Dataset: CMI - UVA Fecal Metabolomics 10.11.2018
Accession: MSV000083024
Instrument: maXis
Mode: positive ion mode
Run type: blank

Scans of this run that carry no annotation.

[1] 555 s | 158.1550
158.1571 100
133.9761 18
117.9596 16
111.0436 14
114.9883 14
125.0621 12
76.9319 11
129.0363 10
141.9637 9
140.1094 8

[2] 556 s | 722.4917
663.4528 100
327.0813 42
664.4624 39
496.2673 35
495.2688 35
439.2026 35
251.0523 33
685.4442 23
608.3991 21
607.3973 19

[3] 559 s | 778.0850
693.9904 100
736.0399 27
694.9942 17
449.9641 8
225.9307 6
561.9650 5
245.9421 5
243.9399 4
223.9365 4
297.9380 4

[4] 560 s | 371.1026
285.0083 100
355.0723 74
266.9978 72
286.0080 58
299.0694 45
178.9666 32
250.9714 27
267.9994 26
123.0439 21
109.0643 20

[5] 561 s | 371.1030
355.0723 100
268.9828 61
356.0709 43
285.0079 37
266.9997 31
91.0584 24
284.9733 18
123.0439 16
137.0578 15
84.0410 14

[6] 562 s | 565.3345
565.3367 100
327.3414 7
299.3057 7
310.3173 6
311.3180 6
95.0844 6
109.1003 6
328.3452 5
275.1730 5
111.0428 5

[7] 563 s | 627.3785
461.3346 100
225.0431 74
299.0612 58
211.0275 57
227.0205 48
193.0174 41
223.0636 35
405.3192 30
283.0298 28
207.0323 28

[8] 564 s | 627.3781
461.3278 100
462.3363 38
227.0231 38
225.0466 34
211.0259 25
299.0666 24
193.0162 23
209.0149 20
283.0311 19
167.0580 15

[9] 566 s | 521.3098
521.3117 100
299.0653 49
223.0635 35
225.0437 20
167.0576 15
224.0730 14
300.0631 13
281.0543 12
209.0173 11
183.0681 9

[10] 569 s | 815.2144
355.0727 100
299.0645 86
149.0457 29
239.0975 27
285.0112 25
167.0574 24
356.0750 21
225.0429 21
359.0292 21
357.0720 19

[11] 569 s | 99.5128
97.0101 100
88.0054 42
98.0085 33
89.0017 17
84.9949 5
79.9961 5
96.0081 5
76.9340 4

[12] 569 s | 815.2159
355.0726 100
299.0629 67
239.0963 34
149.0451 32
356.0729 31
285.0146 24
167.0560 22
225.0449 21
300.0658 20
357.0704 19

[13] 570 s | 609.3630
609.3652 100
225.0438 7
563.5544 5
243.0844 5
607.2733 5
223.0618 5
607.4393 5
483.9502 4
593.3651 4
377.2653 4

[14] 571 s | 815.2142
355.0723 100
299.0638 61
239.0968 36
356.0735 26
285.0108 23
225.0436 23
149.0451 21
357.0698 19
359.0310 18
281.0526 17

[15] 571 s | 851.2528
808.0018 100
371.1031 69
355.0724 52
299.0624 39
223.0650 28
225.0448 27
372.1041 26
267.0000 24
285.0111 22
429.0917 21

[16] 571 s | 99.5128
97.0099 100
89.0027 24
88.0045 15
98.0101 12
76.9332 8

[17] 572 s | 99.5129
97.0083 100
88.0077 42
94.9466 31

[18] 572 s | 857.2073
855.2086 100
857.2081 84
299.0633 32
301.0642 27
225.0406 25
356.0737 23
372.1051 22
355.0711 21
374.1095 21
300.0635 19

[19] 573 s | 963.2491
299.0628 100
429.0900 52
430.0914 47
239.1005 47
356.0703 45
359.0339 41
149.0474 37
355.0742 36
167.0553 31
281.0476 31

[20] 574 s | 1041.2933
355.0713 100
359.0307 88
356.0744 71
371.1033 60
299.0669 57
267.0015 55
341.0197 51
225.0430 48
300.0635 43
285.0084 42

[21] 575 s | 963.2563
225.0444 100
299.0623 86
149.0450 73
239.0983 52
429.0889 48
167.0567 41
267.0007 39
221.0887 39
503.1028 37
359.0296 37

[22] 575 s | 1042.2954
355.0691 100
371.0966 71
429.0826 68
299.0597 68
225.0467 55
239.0955 47
430.0869 45
361.0245 45
266.9995 33
504.1083 32

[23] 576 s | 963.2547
299.0673 100
355.0731 94
429.0908 77
239.0969 61
281.0502 50
503.1039 39
360.0369 34
285.0166 22
225.0434 22
283.0332 21

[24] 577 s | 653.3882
653.3895 100
155.0159 5
223.0661 5
429.0843 4
515.0492 4
315.9424 4
407.2996 4
167.1249 4
226.0415 4
123.9937 3

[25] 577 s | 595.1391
299.0660 100
310.3121 79
225.0450 73
355.0741 71
223.0647 46
300.0713 43
283.0341 40
309.3275 38
311.3159 36
593.5939 34

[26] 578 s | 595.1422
299.0639 100
310.3147 91
225.0438 68
355.0710 37
297.0840 34
285.0082 29
593.5861 25
309.3264 25
327.3358 21
223.0643 21

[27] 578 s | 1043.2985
285.0135 100
299.0620 100
359.0283 82
371.1062 79
355.0711 60
429.0876 54
356.0701 50
225.0405 46
373.1115 40
266.9960 39

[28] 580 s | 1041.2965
299.0592 100
355.0718 87
429.0877 74
225.0458 60
281.0534 58
371.1047 53
359.0347 44
372.1046 41
285.0112 35
445.1253 34

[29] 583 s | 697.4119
697.4150 100
299.0603 12
225.0444 11
137.0117 7
121.0663 6
199.0621 5
664.4165 5
371.1201 5
239.0966 5
185.0361 5

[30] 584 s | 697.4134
697.4155 100
225.0457 16
585.2975 6
265.0180 5
357.0828 5
107.0686 5
190.9022 4
261.1495 4
359.1803 4
96.0157 4
